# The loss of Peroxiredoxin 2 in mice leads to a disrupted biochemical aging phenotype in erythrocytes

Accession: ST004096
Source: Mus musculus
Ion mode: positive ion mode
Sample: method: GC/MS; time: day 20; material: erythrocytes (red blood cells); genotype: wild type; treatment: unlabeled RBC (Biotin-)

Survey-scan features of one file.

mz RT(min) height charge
98.1 14.72 3.7e5 -
178.3 14.72 3.5e5 -
206.2 14.72 6.4e5 -
260.3 14.72 6.1e5 -
220.3 14.72 4.1e5 -
190.3 14.72 3.4e5 -
329.4 14.73 1.2e7 1
368.4 14.73 6.9e6 1
353.4 14.73 4.9e6 1
131.1 14.73 4.4e6 -
328.4 14.73 4.0e6 -
109.1 14.73 3.6e6 -
247.3 14.73 2.7e6 1
83.1 14.73 2.3e6 1
458.4 14.73 2.2e6 1
146.2 14.73 2.1e6 -
123.1 14.73 2.0e6 -
327.3 14.73 1.7e6 -
132.2 14.73 1.7e6 -
111.1 14.73 1.4e6 -
134.2 14.73 1.3e6 -
118.1 14.73 1.2e6 -
127.2 14.73 1.1e6 -
443.3 14.73 1.1e6 1
215.2 14.73 1.1e6 -
122.2 14.73 1.1e6 -
326.3 14.73 1.1e6 -
191.2 14.73 9.3e5 -
68.2 14.73 9.2e5 -
193.2 14.73 9.1e5 -
367.6 14.73 8.7e5 -
205.3 14.73 8.7e5 -
233.3 14.73 8.6e5 1
56.2 14.73 8.3e5 -
301.3 14.73 8.0e5 -
137.2 14.73 7.7e5 -
246.3 14.73 7.7e5 -
136.2 14.73 7.1e5 -
70.1 14.73 6.9e5 -
110.1 14.73 6.9e5 -
352.5 14.73 6.5e5 -
274.4 14.73 6.4e5 -
80.2 14.73 6.2e5 -
196.2 14.73 5.0e5 -
200.3 14.73 5.0e5 -
229.2 14.73 5.0e5 -
204.2 14.73 4.8e5 -
325.1 14.73 4.8e5 -
186.2 14.73 4.0e5 -
188.2 14.73 4.0e5 -
176.2 14.73 4.0e5 -
202.3 14.73 3.8e5 -
61.1 14.73 3.8e5 -
53.1 14.73 3.7e5 -
254.2 14.73 3.7e5 -
170.1 14.73 3.6e5 -
216.3 14.73 3.6e5 -
129.1 14.73 1.8e7 -
73.0 14.73 1.5e7 -
75.0 14.73 8.2e6 -
95.1 14.73 7.1e6 1
119.1 14.73 6.1e6 -
57.1 14.73 6.0e6 1
121.1 14.73 5.9e6 -
107.1 14.73 5.4e6 -
55.1 14.73 5.3e6 -
81.1 14.73 4.9e6 1
145.1 14.73 4.8e6 -
69.1 14.73 4.6e6 -
105.1 14.73 4.1e6 -
71.1 14.73 4.0e6 -
133.1 14.73 3.9e6 -
120.1 14.73 3.8e6 -
93.1 14.73 3.7e6 -
91.1 14.73 3.6e6 -
147.1 14.73 3.6e6 -
130.1 14.73 3.5e6 -
143.1 14.73 3.5e6 -
159.2 14.73 3.4e6 -
67.1 14.73 3.3e6 -
79.1 14.73 3.2e6 -
135.1 14.73 2.8e6 -
161.2 14.73 2.7e6 -
255.3 14.73 2.6e6 1
160.2 14.73 2.5e6 -
213.2 14.73 2.5e6 -
117.1 14.73 2.5e6 -
163.2 14.73 2.1e6 -
149.2 14.73 1.9e6 -
74.1 14.73 1.9e6 -
203.2 14.73 1.6e6 -
275.3 14.73 1.6e6 1
144.2 14.73 1.5e6 -
158.2 14.73 1.5e6 -
173.2 14.73 1.5e6 -
217.2 14.73 1.4e6 -
157.2 14.73 1.4e6 -
108.1 14.73 1.4e6 -
72.1 14.73 1.4e6 -
94.1 14.73 1.3e6 -
148.2 14.73 1.3e6 -
199.2 14.73 1.2e6 -
92.2 14.73 1.2e6 -
106.1 14.73 1.2e6 -
175.2 14.73 1.2e6 -
77.1 14.73 1.2e6 -
201.2 14.73 1.1e6 -
177.2 14.73 1.1e6 -
155.1 14.73 1.0e6 -
185.2 14.73 1.0e6 -
171.2 14.73 9.8e5 -
189.2 14.73 9.3e5 -
187.2 14.73 9.0e5 -
115.1 14.73 8.9e5 -
116.2 14.73 8.7e5 -
162.2 14.73 8.3e5 -
259.3 14.73 8.1e5 -
104.3 14.73 7.9e5 -
367.2 14.73 7.7e5 -
197.2 14.73 7.2e5 -
174.2 14.73 7.1e5 -
245.3 14.73 7.0e5 -
101.1 14.73 6.9e5 -
214.2 14.73 6.8e5 -
142.1 14.73 6.8e5 -
172.2 14.73 6.6e5 -
103.1 14.73 6.2e5 -
227.2 14.73 6.1e5 -
169.1 14.73 6.1e5 -
273.3 14.73 5.9e5 -
141.1 14.73 5.5e5 -
78.1 14.73 5.3e5 -
156.2 14.73 5.1e5 -
228.3 14.73 5.0e5 -
283.2 14.73 4.9e5 -
340.6 14.73 4.6e5 -
181.2 14.73 4.4e5 -
195.2 14.73 4.1e5 -
313.3 14.73 4.1e5 -
183.1 14.73 4.1e5 -
89.1 14.73 3.5e5 -
206.5 14.80 3.7e5 -
206.3 15.03 4.3e5 -
72.4 15.04 3.8e5 -
72.5 15.40 4.2e5 -
206.2 15.96 3.8e5 -
206.4 16.05 4.5e5 -
206.5 16.31 4.3e5 -
206.4 16.38 5.2e5 -
311.3 16.40 7.7e5 1
280.6 16.83 3.8e5 -
206.4 16.86 3.6e5 -
280.7 16.97 3.8e5 -
72.5 17.34 3.8e5 -
341.3 17.38 3.7e5 -
206.4 17.48 5.5e5 -
191.1 17.67 3.5e5 -
72.5 17.79 3.5e5 -
206.2 17.83 3.5e5 -
206.4 17.93 4.3e5 -
